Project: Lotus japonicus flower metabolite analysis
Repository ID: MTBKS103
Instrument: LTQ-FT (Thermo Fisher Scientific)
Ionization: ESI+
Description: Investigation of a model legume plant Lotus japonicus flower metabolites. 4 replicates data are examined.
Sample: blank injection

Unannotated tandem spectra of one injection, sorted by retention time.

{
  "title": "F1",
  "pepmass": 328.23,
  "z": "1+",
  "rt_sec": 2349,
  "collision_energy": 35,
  "peaks": [[133.17, 0.02], [283.13, 1.00], [284.18, 0.12]]
}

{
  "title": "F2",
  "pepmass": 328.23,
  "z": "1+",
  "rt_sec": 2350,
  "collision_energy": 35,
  "peaks": [[133.13, 0.02], [283.20, 1.00], [284.26, 0.12]]
}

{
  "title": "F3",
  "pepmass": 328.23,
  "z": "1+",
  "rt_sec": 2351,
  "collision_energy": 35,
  "peaks": [[133.01, 0.02], [283.16, 1.00], [284.23, 0.11]]
}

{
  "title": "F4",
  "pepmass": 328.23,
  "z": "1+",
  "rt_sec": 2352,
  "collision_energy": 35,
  "peaks": [[283.18, 1.00], [284.17, 0.11], [311.03, 0.02]]
}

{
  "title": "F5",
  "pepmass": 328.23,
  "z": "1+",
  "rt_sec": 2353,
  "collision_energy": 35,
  "peaks": [[283.14, 1.00], [284.18, 0.13], [311.02, 0.03]]
}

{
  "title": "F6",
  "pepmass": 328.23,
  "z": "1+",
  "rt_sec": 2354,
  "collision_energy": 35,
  "peaks": [[283.12, 1.00], [284.20, 0.13]]
}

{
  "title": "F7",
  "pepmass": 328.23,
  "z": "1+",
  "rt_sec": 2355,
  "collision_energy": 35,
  "peaks": [[133.17, 0.02], [283.15, 1.00], [284.27, 0.12]]
}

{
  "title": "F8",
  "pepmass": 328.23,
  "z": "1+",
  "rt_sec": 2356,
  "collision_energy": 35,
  "peaks": [[283.15, 1.00], [284.26, 0.11]]
}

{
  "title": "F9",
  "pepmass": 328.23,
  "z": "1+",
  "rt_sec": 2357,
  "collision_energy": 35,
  "peaks": [[133.12, 0.02], [283.20, 1.00], [284.15, 0.10]]
}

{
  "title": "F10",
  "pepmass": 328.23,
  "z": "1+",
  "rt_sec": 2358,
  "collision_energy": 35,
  "peaks": [[133.09, 0.02], [283.11, 1.00], [284.21, 0.12]]
}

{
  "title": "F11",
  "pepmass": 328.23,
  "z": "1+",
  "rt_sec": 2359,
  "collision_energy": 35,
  "peaks": [[133.14, 0.02], [283.17, 1.00], [284.29, 0.11]]
}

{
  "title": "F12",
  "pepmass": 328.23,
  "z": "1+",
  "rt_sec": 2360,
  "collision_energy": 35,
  "peaks": [[133.09, 0.02], [283.14, 1.00], [284.10, 0.12]]
}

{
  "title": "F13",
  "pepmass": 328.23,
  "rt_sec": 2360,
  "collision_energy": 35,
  "peaks": [[133.09, 0.03], [283.17, 1.00], [284.25, 0.14]]
}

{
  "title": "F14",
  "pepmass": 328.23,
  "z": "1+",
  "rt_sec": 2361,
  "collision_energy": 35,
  "peaks": [[133.07, 0.02], [283.21, 1.00], [284.17, 0.11]]
}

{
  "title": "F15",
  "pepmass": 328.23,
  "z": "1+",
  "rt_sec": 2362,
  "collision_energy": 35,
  "peaks": [[133.09, 0.02], [283.16, 1.00], [284.19, 0.11], [311.11, 0.02]]
}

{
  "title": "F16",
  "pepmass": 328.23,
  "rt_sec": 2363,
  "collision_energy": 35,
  "peaks": [[133.07, 0.03], [283.16, 1.00], [284.25, 0.11]]
}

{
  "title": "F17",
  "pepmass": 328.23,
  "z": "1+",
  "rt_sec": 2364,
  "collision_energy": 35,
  "peaks": [[283.19, 1.00], [284.18, 0.12]]
}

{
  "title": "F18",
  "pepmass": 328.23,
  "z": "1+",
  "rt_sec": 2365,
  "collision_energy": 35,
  "peaks": [[133.15, 0.02], [283.21, 1.00], [284.28, 0.12]]
}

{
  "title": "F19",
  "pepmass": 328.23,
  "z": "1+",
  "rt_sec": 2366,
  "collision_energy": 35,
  "peaks": [[283.17, 1.00], [284.26, 0.12]]
}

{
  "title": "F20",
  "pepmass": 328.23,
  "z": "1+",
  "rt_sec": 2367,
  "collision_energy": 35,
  "peaks": [[133.05, 0.02], [283.16, 1.00], [284.23, 0.10]]
}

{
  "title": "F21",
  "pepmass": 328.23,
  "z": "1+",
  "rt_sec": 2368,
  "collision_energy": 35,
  "peaks": [[283.14, 1.00], [284.21, 0.14]]
}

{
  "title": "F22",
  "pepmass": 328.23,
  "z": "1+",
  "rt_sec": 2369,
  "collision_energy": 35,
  "peaks": [[283.20, 1.00], [284.17, 0.13]]
}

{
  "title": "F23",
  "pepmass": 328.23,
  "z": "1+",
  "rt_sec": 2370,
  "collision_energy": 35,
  "peaks": [[133.00, 0.02], [283.19, 1.00], [284.15, 0.12]]
}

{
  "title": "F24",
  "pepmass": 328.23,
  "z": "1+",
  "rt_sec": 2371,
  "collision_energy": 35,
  "peaks": [[133.10, 0.02], [283.17, 1.00], [284.27, 0.12], [311.13, 0.02]]
}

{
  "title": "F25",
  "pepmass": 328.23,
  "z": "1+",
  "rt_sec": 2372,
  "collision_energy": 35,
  "peaks": [[283.17, 1.00], [284.17, 0.11]]
}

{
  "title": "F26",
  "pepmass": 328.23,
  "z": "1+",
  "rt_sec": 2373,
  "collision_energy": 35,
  "peaks": [[133.16, 0.02], [283.19, 1.00], [284.14, 0.10]]
}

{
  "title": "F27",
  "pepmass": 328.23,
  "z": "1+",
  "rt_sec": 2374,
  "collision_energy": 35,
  "peaks": [[133.02, 0.03], [283.19, 1.00], [284.17, 0.13]]
}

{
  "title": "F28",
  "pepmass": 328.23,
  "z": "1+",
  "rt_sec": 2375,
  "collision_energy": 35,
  "peaks": [[133.10, 0.02], [283.16, 1.00], [284.15, 0.11]]
}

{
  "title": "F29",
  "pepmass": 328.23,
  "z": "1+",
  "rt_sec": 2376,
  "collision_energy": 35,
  "peaks": [[283.16, 1.00], [284.20, 0.12]]
}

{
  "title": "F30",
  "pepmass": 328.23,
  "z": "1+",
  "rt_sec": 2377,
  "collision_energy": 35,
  "peaks": [[133.16, 0.02], [283.20, 1.00], [284.17, 0.12]]
}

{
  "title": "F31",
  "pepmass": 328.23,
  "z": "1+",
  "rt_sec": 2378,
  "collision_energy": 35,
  "peaks": [[133.16, 0.02], [283.16, 1.00], [284.20, 0.10]]
}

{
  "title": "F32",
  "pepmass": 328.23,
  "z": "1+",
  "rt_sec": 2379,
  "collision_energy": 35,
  "peaks": [[283.16, 1.00], [284.18, 0.11]]
}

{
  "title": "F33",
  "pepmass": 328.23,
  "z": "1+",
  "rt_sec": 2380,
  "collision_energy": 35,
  "peaks": [[133.09, 0.02], [283.18, 1.00], [284.15, 0.11], [311.12, 0.02]]
}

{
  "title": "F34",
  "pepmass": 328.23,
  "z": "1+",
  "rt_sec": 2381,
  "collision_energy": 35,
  "peaks": [[133.13, 0.02], [283.14, 1.00], [284.18, 0.12]]
}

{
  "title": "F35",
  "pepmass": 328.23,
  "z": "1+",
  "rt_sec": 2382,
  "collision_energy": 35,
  "peaks": [[133.05, 0.03], [283.19, 1.00], [284.18, 0.11]]
}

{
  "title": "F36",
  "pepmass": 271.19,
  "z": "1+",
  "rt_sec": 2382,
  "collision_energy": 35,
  "peaks": [[189.39, 0.10], [191.23, 0.12], [197.37, 0.27], [211.38, 0.21], [215.21, 0.10], [227.07, 0.21], [229.07, 0.15], [239.12, 0.26], [240.06, 0.36], [244.32, 0.14], [248.91, 0.27], [252.18, 0.19], [253.22, 1.00], [271.04, 0.24]]
}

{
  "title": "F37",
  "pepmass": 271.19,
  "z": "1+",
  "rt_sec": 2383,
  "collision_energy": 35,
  "peaks": [[123.15, 0.31], [156.02, 0.20], [169.27, 0.20], [182.88, 0.25], [201.18, 0.19], [214.40, 0.26], [215.38, 0.47], [225.14, 0.36], [226.21, 0.38], [227.36, 0.30], [230.08, 0.77], [231.18, 0.36], [238.99, 1.00], [253.09, 0.67]]
}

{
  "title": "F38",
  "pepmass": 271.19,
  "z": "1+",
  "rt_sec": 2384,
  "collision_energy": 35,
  "peaks": [[135.24, 0.20], [140.14, 0.11], [147.38, 0.30], [157.33, 0.06], [158.19, 0.12], [211.49, 0.20], [227.29, 0.80], [230.92, 0.17], [239.29, 0.35], [253.12, 1.00], [254.23, 0.15], [254.98, 0.23], [257.30, 0.27], [271.34, 0.41]]
}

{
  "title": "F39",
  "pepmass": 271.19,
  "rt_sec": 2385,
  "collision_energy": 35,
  "peaks": [[130.22, 0.21], [186.16, 0.15], [193.28, 0.24], [215.29, 0.19], [228.04, 0.24], [229.01, 0.15], [230.27, 0.17], [231.02, 0.36], [239.21, 1.00], [252.26, 0.79], [253.32, 0.97], [257.76, 0.36], [258.66, 0.12], [271.04, 0.90]]
}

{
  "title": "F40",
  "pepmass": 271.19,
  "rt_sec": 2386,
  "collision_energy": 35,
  "peaks": [[121.02, 0.17], [189.10, 0.17], [192.03, 0.20], [203.01, 0.17], [214.48, 0.26], [223.16, 0.33], [225.10, 0.23], [227.08, 0.32], [230.21, 0.30], [239.27, 0.52], [248.96, 0.20], [250.89, 0.35], [252.33, 1.00], [253.21, 0.53]]
}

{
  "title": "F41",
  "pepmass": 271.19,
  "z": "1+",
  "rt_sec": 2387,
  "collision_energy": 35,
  "peaks": [[171.00, 0.12], [175.09, 0.12], [184.48, 0.11], [211.14, 0.27], [227.23, 0.27], [234.31, 0.21], [235.37, 0.11], [239.17, 1.00], [241.13, 0.15], [247.79, 0.13], [251.00, 0.35], [252.13, 0.18], [253.30, 0.77], [271.10, 0.29]]
}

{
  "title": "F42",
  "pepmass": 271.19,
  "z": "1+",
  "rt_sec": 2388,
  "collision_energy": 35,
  "peaks": [[123.03, 0.20], [168.87, 0.12], [211.13, 0.15], [221.35, 0.12], [227.06, 1.00], [229.84, 0.25], [231.01, 0.49], [239.13, 0.91], [252.14, 0.10], [253.22, 0.94], [254.29, 0.12], [255.37, 0.12], [270.80, 0.30], [271.50, 0.33]]
}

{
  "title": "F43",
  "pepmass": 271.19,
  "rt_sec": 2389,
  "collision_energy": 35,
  "peaks": [[148.22, 0.12], [200.06, 0.17], [215.30, 0.18], [226.16, 0.26], [227.06, 0.20], [230.77, 0.41], [239.14, 0.27], [241.10, 0.32], [243.23, 0.34], [249.58, 0.19], [250.68, 0.35], [253.11, 1.00], [254.48, 0.47], [271.17, 0.30]]
}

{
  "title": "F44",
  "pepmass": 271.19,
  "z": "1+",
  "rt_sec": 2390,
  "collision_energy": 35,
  "peaks": [[113.14, 0.05], [130.24, 0.13], [146.94, 0.18], [211.20, 0.07], [224.52, 0.11], [225.13, 0.17], [227.26, 0.12], [229.31, 0.07], [239.21, 0.45], [242.84, 0.05], [250.68, 0.17], [252.33, 0.06], [253.16, 1.00], [255.07, 0.11]]
}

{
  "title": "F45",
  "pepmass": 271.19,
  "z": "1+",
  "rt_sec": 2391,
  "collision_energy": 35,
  "peaks": [[81.07, 0.12], [130.95, 0.11], [165.19, 0.09], [174.58, 0.09], [195.34, 0.22], [199.24, 0.12], [200.40, 0.12], [215.28, 0.09], [227.09, 0.09], [230.03, 0.19], [231.12, 0.13], [252.60, 0.20], [253.33, 1.00], [254.17, 0.22]]
}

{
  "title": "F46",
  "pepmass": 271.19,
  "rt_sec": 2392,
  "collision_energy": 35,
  "peaks": [[211.34, 0.10], [214.40, 0.27], [215.38, 0.34], [225.19, 0.25], [228.27, 0.15], [229.05, 0.27], [229.96, 0.25], [230.93, 0.33], [239.11, 1.00], [250.22, 0.80], [252.36, 0.25], [253.20, 0.31], [254.23, 0.36], [271.51, 0.56]]
}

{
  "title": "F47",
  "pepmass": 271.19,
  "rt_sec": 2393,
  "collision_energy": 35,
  "peaks": [[135.12, 0.27], [157.11, 0.43], [163.37, 0.33], [183.09, 0.37], [211.24, 0.36], [227.30, 0.43], [228.14, 0.66], [228.80, 0.41], [230.92, 1.00], [235.40, 0.31], [239.11, 0.67], [250.99, 0.27], [253.37, 0.58], [271.12, 0.38]]
}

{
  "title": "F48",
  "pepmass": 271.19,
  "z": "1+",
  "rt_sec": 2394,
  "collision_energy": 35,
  "peaks": [[138.21, 0.14], [148.07, 0.83], [155.07, 0.26], [157.14, 0.36], [197.15, 0.25], [208.35, 0.88], [222.86, 0.45], [230.08, 0.52], [231.27, 0.24], [239.11, 0.68], [240.28, 0.31], [253.25, 1.00], [259.17, 0.18], [271.28, 0.43]]
}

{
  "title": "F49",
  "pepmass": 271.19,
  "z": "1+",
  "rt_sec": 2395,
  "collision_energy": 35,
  "peaks": [[127.02, 0.15], [159.28, 0.15], [207.11, 0.15], [211.01, 0.36], [225.07, 0.27], [227.29, 1.00], [230.98, 0.47], [234.76, 0.23], [239.22, 0.97], [249.79, 0.63], [252.95, 0.91], [253.89, 0.37], [254.77, 0.26], [271.28, 0.69]]
}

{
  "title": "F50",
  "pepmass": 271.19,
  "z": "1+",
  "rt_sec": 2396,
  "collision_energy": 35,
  "peaks": [[90.05, 0.12], [141.16, 0.43], [172.14, 0.22], [190.08, 0.14], [224.91, 0.14], [230.11, 0.16], [239.38, 0.86], [240.14, 0.41], [250.40, 0.30], [252.62, 1.00], [253.45, 0.39], [271.19, 0.93]]
}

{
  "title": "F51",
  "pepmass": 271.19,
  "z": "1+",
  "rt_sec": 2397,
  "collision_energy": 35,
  "peaks": [[123.26, 0.22], [130.17, 0.12], [154.55, 0.19], [157.70, 0.27], [211.05, 0.47], [227.25, 0.60], [229.15, 0.20], [230.62, 0.17], [233.04, 0.22], [234.18, 0.18], [239.29, 0.64], [252.34, 0.14], [253.14, 0.67], [271.30, 1.00]]
}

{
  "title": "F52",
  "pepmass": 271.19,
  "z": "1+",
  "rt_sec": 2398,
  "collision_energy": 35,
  "peaks": [[152.97, 0.12], [197.06, 0.31], [199.01, 0.08], [214.58, 0.29], [225.34, 0.50], [227.37, 0.07], [229.02, 0.27], [230.11, 0.21], [239.20, 0.39], [244.17, 0.17], [247.83, 0.10], [252.18, 0.17], [253.22, 1.00], [271.31, 0.23]]
}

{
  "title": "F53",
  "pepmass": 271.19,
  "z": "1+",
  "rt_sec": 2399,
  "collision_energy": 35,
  "peaks": [[122.16, 0.15], [127.18, 0.61], [151.12, 0.22], [168.16, 0.24], [191.25, 0.26], [215.33, 0.11], [226.14, 0.19], [231.27, 0.31], [235.21, 0.17], [239.16, 1.00], [243.36, 0.19], [252.27, 0.32], [253.21, 0.17], [271.47, 0.26]]
}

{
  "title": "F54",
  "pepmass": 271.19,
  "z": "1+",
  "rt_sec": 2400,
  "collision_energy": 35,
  "peaks": [[111.16, 0.07], [155.29, 0.17], [157.15, 0.12], [158.12, 0.16], [170.91, 0.09], [194.22, 0.08], [210.93, 0.09], [226.14, 0.07], [227.98, 0.13], [239.15, 0.68], [244.82, 0.20], [252.80, 1.00], [253.43, 0.41], [255.51, 0.32]]
}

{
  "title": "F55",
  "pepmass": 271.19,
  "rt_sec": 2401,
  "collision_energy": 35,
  "peaks": [[147.25, 0.42], [152.44, 0.26], [209.01, 0.36], [215.18, 0.72], [226.22, 0.50], [227.02, 0.63], [230.80, 0.34], [239.23, 0.33], [240.20, 0.33], [251.23, 0.45], [252.69, 1.00], [253.48, 0.52], [254.17, 0.57], [271.46, 0.94]]
}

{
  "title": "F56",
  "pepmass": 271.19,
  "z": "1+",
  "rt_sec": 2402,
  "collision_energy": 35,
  "peaks": [[135.11, 0.14], [193.09, 0.08], [212.25, 0.08], [225.02, 0.34], [227.23, 0.26], [229.11, 0.08], [230.23, 0.37], [239.06, 0.61], [241.56, 0.13], [243.25, 0.09], [252.21, 0.10], [253.09, 0.72], [254.39, 0.12], [271.39, 1.00]]
}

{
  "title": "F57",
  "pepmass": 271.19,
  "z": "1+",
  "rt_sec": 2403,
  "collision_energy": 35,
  "peaks": [[95.14, 0.11], [132.38, 0.16], [227.16, 0.29], [228.31, 0.23], [230.86, 0.21], [234.32, 0.80], [239.22, 0.84], [250.15, 0.35], [252.16, 0.38], [253.13, 0.93], [253.97, 0.23], [255.31, 0.18], [259.31, 1.00], [271.32, 0.96]]
}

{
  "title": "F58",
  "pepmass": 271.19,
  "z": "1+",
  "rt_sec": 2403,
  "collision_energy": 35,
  "peaks": [[127.22, 0.08], [130.09, 0.06], [155.10, 0.13], [163.31, 0.39], [201.04, 0.11], [225.03, 0.19], [230.11, 0.28], [231.04, 0.39], [239.21, 0.86], [243.39, 0.19], [252.09, 0.07], [253.12, 1.00], [262.72, 0.42], [271.30, 0.43]]
}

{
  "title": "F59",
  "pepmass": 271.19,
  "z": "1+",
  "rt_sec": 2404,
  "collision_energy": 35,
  "peaks": [[130.29, 0.32], [141.11, 0.47], [202.17, 0.56], [225.02, 0.54], [227.26, 0.17], [229.97, 0.59], [230.89, 0.34], [234.68, 0.25], [239.27, 0.91], [239.97, 0.20], [242.07, 0.23], [250.51, 0.69], [253.24, 1.00], [271.26, 0.23]]
}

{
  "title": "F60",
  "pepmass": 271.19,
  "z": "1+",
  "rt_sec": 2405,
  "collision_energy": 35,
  "peaks": [[135.02, 0.18], [147.19, 0.18], [155.05, 0.14], [174.30, 0.21], [183.22, 0.13], [213.23, 0.14], [225.04, 0.34], [229.11, 0.19], [234.28, 0.40], [239.07, 0.26], [251.95, 0.33], [253.44, 1.00], [254.26, 0.31], [255.16, 0.24]]
}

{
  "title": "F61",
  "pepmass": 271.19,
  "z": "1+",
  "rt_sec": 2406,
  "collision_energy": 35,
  "peaks": [[85.15, 0.32], [168.06, 0.24], [198.04, 0.20], [211.19, 0.55], [225.24, 0.30], [226.41, 0.36], [227.18, 0.25], [228.14, 0.32], [231.10, 0.46], [239.23, 0.87], [248.08, 0.20], [252.13, 0.22], [253.23, 1.00], [271.35, 0.70]]
}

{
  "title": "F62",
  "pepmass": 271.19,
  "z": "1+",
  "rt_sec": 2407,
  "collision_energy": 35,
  "peaks": [[137.56, 0.19], [196.76, 0.40], [211.29, 0.24], [212.10, 0.13], [226.49, 0.59], [227.15, 0.76], [228.21, 0.42], [230.98, 0.21], [235.26, 0.60], [239.15, 0.77], [243.16, 0.34], [252.97, 1.00], [258.97, 0.56], [271.06, 0.80]]
}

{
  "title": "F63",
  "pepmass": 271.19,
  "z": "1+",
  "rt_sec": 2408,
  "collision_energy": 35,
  "peaks": [[97.34, 0.12], [117.49, 0.48], [157.11, 0.16], [169.16, 0.23], [187.05, 0.19], [227.21, 0.70], [228.99, 0.17], [230.17, 0.66], [239.24, 0.94], [243.11, 0.40], [252.29, 0.69], [253.26, 1.00], [254.30, 0.20], [271.31, 0.12]]
}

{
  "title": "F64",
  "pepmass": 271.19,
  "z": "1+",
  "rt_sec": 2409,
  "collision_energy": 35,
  "peaks": [[110.21, 0.08], [117.12, 0.18], [159.22, 0.23], [193.06, 0.42], [210.16, 0.12], [226.28, 0.42], [227.27, 0.78], [229.45, 0.19], [230.67, 0.26], [239.20, 0.51], [243.17, 0.09], [252.18, 0.35], [253.29, 1.00], [271.25, 0.90]]
}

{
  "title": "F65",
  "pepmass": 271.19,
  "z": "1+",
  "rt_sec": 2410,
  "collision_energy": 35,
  "peaks": [[135.14, 0.14], [156.12, 0.27], [163.95, 0.21], [176.97, 0.15], [225.03, 0.14], [227.27, 0.44], [229.18, 0.15], [231.06, 0.40], [234.16, 0.15], [239.04, 1.00], [252.53, 0.88], [253.38, 0.44], [254.28, 0.17], [271.35, 0.62]]
}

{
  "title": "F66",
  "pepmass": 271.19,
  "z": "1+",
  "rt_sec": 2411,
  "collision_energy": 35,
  "peaks": [[105.08, 0.15], [140.89, 0.16], [161.14, 0.34], [163.42, 0.14], [214.37, 0.44], [215.28, 0.24], [226.56, 0.11], [230.35, 0.54], [239.28, 0.12], [240.12, 0.26], [243.21, 0.27], [252.36, 0.19], [253.30, 1.00], [271.12, 0.63]]
}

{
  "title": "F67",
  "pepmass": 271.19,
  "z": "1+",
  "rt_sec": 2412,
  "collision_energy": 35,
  "peaks": [[95.07, 0.23], [145.14, 0.36], [150.93, 0.26], [195.35, 0.48], [225.03, 0.56], [226.28, 0.25], [231.13, 0.25], [239.14, 0.40], [250.99, 0.75], [252.17, 0.38], [253.10, 1.00], [254.16, 0.29], [258.99, 0.36], [271.21, 0.25]]
}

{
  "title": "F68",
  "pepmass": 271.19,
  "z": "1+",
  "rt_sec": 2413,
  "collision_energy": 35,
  "peaks": [[141.15, 0.11], [156.26, 0.11], [163.20, 0.08], [175.06, 0.12], [184.32, 0.09], [227.36, 0.24], [230.78, 0.32], [234.36, 0.12], [239.15, 0.48], [244.35, 0.35], [250.74, 0.42], [253.15, 1.00], [254.12, 0.44], [271.11, 0.48]]
}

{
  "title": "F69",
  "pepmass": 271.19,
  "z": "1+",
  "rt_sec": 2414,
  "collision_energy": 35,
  "peaks": [[80.98, 0.22], [157.23, 0.35], [170.19, 0.33], [182.79, 0.20], [186.13, 0.30], [189.14, 0.17], [200.45, 0.37], [202.83, 0.17], [211.12, 0.84], [234.04, 0.34], [239.26, 1.00], [243.44, 0.55], [252.36, 0.27], [253.44, 0.28]]
}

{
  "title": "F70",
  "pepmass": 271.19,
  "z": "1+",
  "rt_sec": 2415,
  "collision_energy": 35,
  "peaks": [[147.29, 0.20], [164.02, 0.42], [166.47, 0.48], [212.21, 0.22], [227.10, 0.31], [228.41, 0.36], [229.16, 0.26], [230.11, 0.18], [238.97, 0.22], [243.33, 0.40], [251.43, 0.36], [253.28, 1.00], [255.20, 0.20], [271.55, 0.40]]
}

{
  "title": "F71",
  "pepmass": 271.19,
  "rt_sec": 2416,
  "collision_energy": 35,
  "peaks": [[130.26, 0.44], [199.93, 0.13], [225.90, 0.24], [227.04, 0.18], [228.92, 0.31], [230.18, 0.29], [230.84, 0.37], [236.22, 0.24], [237.09, 0.23], [239.17, 0.55], [240.12, 0.20], [252.29, 0.16], [253.19, 1.00], [271.07, 0.75]]
}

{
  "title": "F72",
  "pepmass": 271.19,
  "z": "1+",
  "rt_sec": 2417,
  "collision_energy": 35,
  "peaks": [[81.11, 0.16], [110.89, 0.35], [158.14, 0.23], [211.09, 0.94], [215.23, 0.18], [224.04, 0.54], [226.13, 0.21], [227.23, 0.66], [228.91, 0.95], [230.15, 0.39], [239.12, 0.44], [252.06, 0.78], [253.30, 1.00], [271.28, 0.53]]
}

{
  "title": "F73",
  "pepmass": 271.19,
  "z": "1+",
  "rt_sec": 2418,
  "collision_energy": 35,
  "peaks": [[130.40, 0.31], [188.22, 0.14], [209.10, 0.17], [221.23, 0.16], [226.32, 0.28], [227.16, 0.42], [239.18, 0.37], [240.27, 0.19], [242.12, 0.14], [243.08, 0.23], [252.16, 0.35], [253.27, 1.00], [258.01, 0.36], [271.52, 0.74]]
}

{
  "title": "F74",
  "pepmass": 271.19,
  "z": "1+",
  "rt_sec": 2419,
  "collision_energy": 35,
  "peaks": [[95.13, 0.24], [123.19, 0.15], [183.03, 0.17], [193.18, 0.12], [204.14, 0.20], [225.99, 0.22], [227.25, 0.40], [228.97, 0.34], [230.90, 0.52], [239.34, 0.64], [252.30, 0.30], [253.15, 1.00], [261.99, 0.53], [271.24, 0.95]]
}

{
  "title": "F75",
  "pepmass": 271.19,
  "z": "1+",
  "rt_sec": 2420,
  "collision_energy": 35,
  "peaks": [[85.20, 0.17], [114.41, 0.34], [147.22, 0.26], [200.20, 0.22], [211.24, 0.19], [225.22, 0.32], [227.36, 0.21], [229.23, 0.29], [231.20, 0.33], [235.19, 0.17], [238.97, 1.00], [248.16, 0.85], [252.40, 0.53], [253.19, 0.50]]
}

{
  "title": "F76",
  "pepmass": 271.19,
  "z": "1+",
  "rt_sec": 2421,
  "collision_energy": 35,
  "peaks": [[102.20, 0.19], [147.15, 0.19], [152.93, 0.27], [159.23, 0.20], [160.27, 0.63], [197.23, 0.59], [226.91, 0.56], [229.59, 0.37], [239.38, 0.29], [240.26, 0.20], [252.25, 0.33], [253.33, 0.92], [254.28, 0.35], [271.30, 1.00]]
}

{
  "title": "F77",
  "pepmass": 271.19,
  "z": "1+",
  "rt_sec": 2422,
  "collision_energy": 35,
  "peaks": [[114.30, 0.20], [123.09, 0.23], [156.06, 0.44], [158.33, 0.34], [199.19, 0.59], [210.38, 0.60], [214.23, 0.50], [224.19, 0.87], [225.28, 1.00], [234.39, 0.86], [239.24, 0.93], [250.42, 0.38], [252.98, 0.69], [254.19, 0.55]]
}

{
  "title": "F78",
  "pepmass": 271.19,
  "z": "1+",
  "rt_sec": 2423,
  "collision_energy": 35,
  "peaks": [[149.00, 0.08], [157.98, 0.07], [171.31, 0.07], [197.17, 0.09], [211.15, 0.08], [213.05, 0.14], [226.20, 0.09], [227.36, 0.16], [228.12, 0.12], [230.23, 0.14], [231.15, 0.23], [244.39, 0.14], [253.13, 1.00], [271.24, 0.23]]
}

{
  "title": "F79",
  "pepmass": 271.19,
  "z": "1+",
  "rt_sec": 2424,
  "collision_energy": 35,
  "peaks": [[140.97, 0.22], [148.92, 0.12], [224.88, 0.10], [226.21, 0.15], [227.03, 0.18], [229.27, 0.04], [239.13, 0.36], [253.34, 0.66], [254.14, 1.00], [271.29, 0.65]]
}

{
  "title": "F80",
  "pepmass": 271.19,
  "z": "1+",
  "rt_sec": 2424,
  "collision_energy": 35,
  "peaks": [[79.02, 0.22], [130.66, 0.16], [155.08, 0.23], [157.90, 0.65], [159.87, 0.18], [178.77, 0.17], [214.04, 0.21], [229.04, 0.16], [239.40, 0.22], [240.09, 0.47], [250.68, 0.54], [252.32, 0.24], [252.99, 1.00], [271.51, 0.21]]
}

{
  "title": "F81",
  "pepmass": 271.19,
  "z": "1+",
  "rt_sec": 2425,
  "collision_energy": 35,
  "peaks": [[159.06, 0.46], [195.28, 0.46], [197.27, 0.39], [202.40, 0.25], [214.59, 0.32], [215.34, 0.18], [224.97, 0.26], [227.18, 0.43], [231.13, 0.16], [234.11, 0.17], [239.27, 0.21], [252.08, 0.38], [253.23, 1.00], [271.00, 0.33]]
}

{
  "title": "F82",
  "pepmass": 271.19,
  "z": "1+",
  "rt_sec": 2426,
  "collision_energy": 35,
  "peaks": [[103.76, 0.17], [123.02, 0.12], [140.97, 0.18], [160.84, 0.27], [201.42, 0.54], [211.23, 0.25], [215.30, 0.29], [225.20, 0.20], [226.99, 0.36], [230.12, 0.57], [239.23, 1.00], [253.24, 0.73], [260.02, 0.23], [271.19, 0.40]]
}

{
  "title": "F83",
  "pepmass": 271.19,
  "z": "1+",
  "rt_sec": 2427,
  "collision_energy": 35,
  "peaks": [[95.08, 0.16], [130.40, 0.13], [176.11, 0.10], [189.32, 0.25], [201.27, 0.11], [225.23, 0.11], [227.32, 0.38], [233.40, 0.27], [234.10, 1.00], [239.21, 0.21], [252.14, 0.87], [253.12, 0.57], [254.10, 0.53], [271.45, 0.21]]
}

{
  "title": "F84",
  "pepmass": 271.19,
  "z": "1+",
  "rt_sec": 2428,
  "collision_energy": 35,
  "peaks": [[104.02, 0.14], [130.26, 0.21], [146.90, 0.04], [155.02, 0.07], [175.25, 0.07], [189.60, 0.09], [193.19, 0.09], [215.40, 0.18], [230.80, 0.23], [239.13, 0.57], [240.41, 0.09], [253.12, 0.69], [271.24, 1.00]]
}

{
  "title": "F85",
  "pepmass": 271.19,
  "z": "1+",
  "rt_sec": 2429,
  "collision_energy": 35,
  "peaks": [[82.04, 0.16], [101.94, 0.17], [130.25, 0.32], [147.11, 0.16], [163.75, 0.32], [211.34, 0.52], [225.38, 0.49], [227.18, 0.21], [229.03, 0.13], [239.48, 0.11], [248.69, 0.09], [253.68, 0.14], [271.26, 1.00]]
}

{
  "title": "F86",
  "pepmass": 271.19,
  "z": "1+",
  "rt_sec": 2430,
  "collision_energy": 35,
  "peaks": [[101.34, 0.34], [113.32, 0.37], [155.13, 0.15], [213.10, 1.00], [215.09, 0.54], [225.42, 0.65], [230.31, 0.19], [239.32, 0.39], [248.15, 0.66], [252.28, 0.43], [253.23, 0.33], [254.28, 0.49], [271.34, 0.84]]
}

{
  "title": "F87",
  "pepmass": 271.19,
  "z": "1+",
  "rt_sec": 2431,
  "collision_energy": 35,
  "peaks": [[230.93, 0.30], [234.28, 0.21], [253.58, 0.68], [254.32, 0.41], [271.39, 1.00]]
}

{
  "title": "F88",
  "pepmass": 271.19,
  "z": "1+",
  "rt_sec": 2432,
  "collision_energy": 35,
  "peaks": [[137.21, 0.45], [169.06, 0.40], [212.14, 0.20], [230.82, 0.88], [235.33, 0.14], [246.75, 0.53], [252.34, 0.27], [253.27, 1.00], [271.22, 0.47]]
}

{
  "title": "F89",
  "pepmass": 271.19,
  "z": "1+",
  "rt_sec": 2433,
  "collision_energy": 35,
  "peaks": [[109.15, 0.23], [127.11, 0.29], [129.99, 0.16], [147.01, 0.10], [154.31, 0.14], [157.94, 0.05], [159.08, 0.08], [172.11, 0.07], [210.32, 0.15], [211.14, 0.55], [230.23, 1.00], [253.11, 0.07], [254.26, 0.07], [271.40, 0.76]]
}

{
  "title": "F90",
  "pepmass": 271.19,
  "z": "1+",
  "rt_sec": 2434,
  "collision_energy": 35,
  "peaks": [[121.28, 0.15], [211.04, 0.10], [228.16, 0.43], [228.98, 0.23], [230.00, 0.47], [253.27, 0.43], [271.38, 1.00]]
}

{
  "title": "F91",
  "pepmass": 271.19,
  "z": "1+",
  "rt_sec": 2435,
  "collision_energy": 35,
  "peaks": [[211.20, 0.15], [212.15, 0.22], [225.11, 0.07], [230.11, 0.65], [232.95, 0.09], [252.21, 0.16], [253.14, 0.21], [254.03, 0.08], [255.20, 0.24], [271.22, 1.00]]
}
